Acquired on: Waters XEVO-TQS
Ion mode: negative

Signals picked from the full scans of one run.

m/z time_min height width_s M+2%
170.932 0.75 9.2e6 8 -
338.981 0.75 8.6e6 13 -
325.537 0.75 7.7e6 37 -
338.725 0.75 7.3e6 18 -
117.089 0.79 1.4e7 29 -
116.640 0.79 1.3e7 29 -
116.576 0.79 1.1e7 29 -
117.217 0.79 9.9e6 24 -
263.953 0.79 5.8e6 37 -
263.825 0.79 5.2e6 42 -
297.050 0.79 5.2e6 16 -
299.034 0.79 4.8e6 34 -
116.961 0.84 1.7e7 29 -
117.025 0.84 1.7e7 26 -
116.897 0.84 1.6e7 26 -
116.704 0.84 1.4e7 32 -
116.769 0.84 1.4e7 32 -
117.153 0.84 1.3e7 32 -
159.216 0.84 7.7e6 29 -
116.448 0.84 7.0e6 34 -
243.915 1.01 2.4e7 18 -
243.851 1.01 2.2e7 16 -
243.787 1.01 2.1e7 18 -
243.595 1.01 2.0e7 18 -
243.723 1.01 1.9e7 18 -
243.979 1.01 1.7e7 16 -
243.467 1.01 1.6e7 21 -
244.171 1.01 1.6e7 16 -
243.531 1.01 1.6e7 18 -
244.107 1.01 1.5e7 16 -
244.043 1.01 1.5e7 21 -
243.659 1.01 1.5e7 21 -
243.403 1.01 1.0e7 18 -
244.235 1.01 8.6e6 29 -
243.339 1.01 7.1e6 58 -
220.100 1.05 7.0e6 53 -
220.228 1.05 6.2e6 8 -
220.036 1.05 6.1e6 58 -
219.843 1.05 5.4e6 55 -
172.852 1.05 5.0e6 58 -
116.769 1.10 1.7e7 34 -
117.217 1.10 1.0e7 40 -
117.281 1.10 9.8e6 26 -
235.400 1.10 4.6e6 47 -
172.916 1.10 4.5e6 11 -
116.640 1.14 1.4e7 42 -
117.153 1.14 1.3e7 45 -
158.703 1.14 8.4e6 32 -
263.825 1.14 6.8e6 34 -
218.051 1.14 5.1e6 55 -
178.870 1.14 5.0e6 47 -
288.087 1.19 4.0e7 26 -
287.447 1.19 2.4e7 29 -
116.897 1.19 1.9e7 40 -
234.824 1.19 1.7e7 50 -
117.089 1.19 1.6e7 40 -
234.696 1.19 1.4e7 53 -
116.704 1.19 1.4e7 42 -
288.728 1.19 1.3e7 29 -
116.576 1.19 1.2e7 42 -
288.984 1.19 1.0e7 34 -
158.896 1.19 1.0e7 24 -
288.792 1.19 9.9e6 29 -
158.832 1.19 9.3e6 24 -
288.664 1.19 9.1e6 37 -
235.272 1.19 8.8e6 53 -
255.246 1.19 7.8e6 45 -
283.030 1.19 6.9e6 45 -
254.990 1.19 6.3e6 53 -
325.089 1.19 5.8e6 47 -
283.414 1.19 5.5e6 50 -
325.217 1.19 5.2e6 40 -
325.153 1.19 5.0e6 47 -
289.880 1.19 4.7e6 11 -
288.023 1.23 5.0e7 29 -
287.895 1.23 4.7e7 29 -
287.767 1.23 4.6e7 29 -
288.151 1.23 4.4e7 24 -
287.703 1.23 4.3e7 29 -
287.639 1.23 4.2e7 29 -
287.831 1.23 4.1e7 29 -
287.575 1.23 3.8e7 29 -
288.215 1.23 3.8e7 32 -
287.511 1.23 3.3e7 26 -
288.279 1.23 3.1e7 32 -
288.343 1.23 2.0e7 29 -
116.961 1.23 1.7e7 45 -
117.025 1.23 1.6e7 47 -
235.016 1.23 1.5e7 53 -
287.383 1.23 1.5e7 24 -
235.144 1.23 1.4e7 47 -
288.535 1.23 1.3e7 26 -
288.920 1.23 1.2e7 26 -
116.512 1.23 1.2e7 40 -
289.176 1.23 1.1e7 32 -
288.599 1.23 9.7e6 32 -
158.960 1.23 9.3e6 21 -
158.575 1.23 8.9e6 18 -
159.152 1.23 8.7e6 24 -
159.088 1.23 8.7e6 26 -
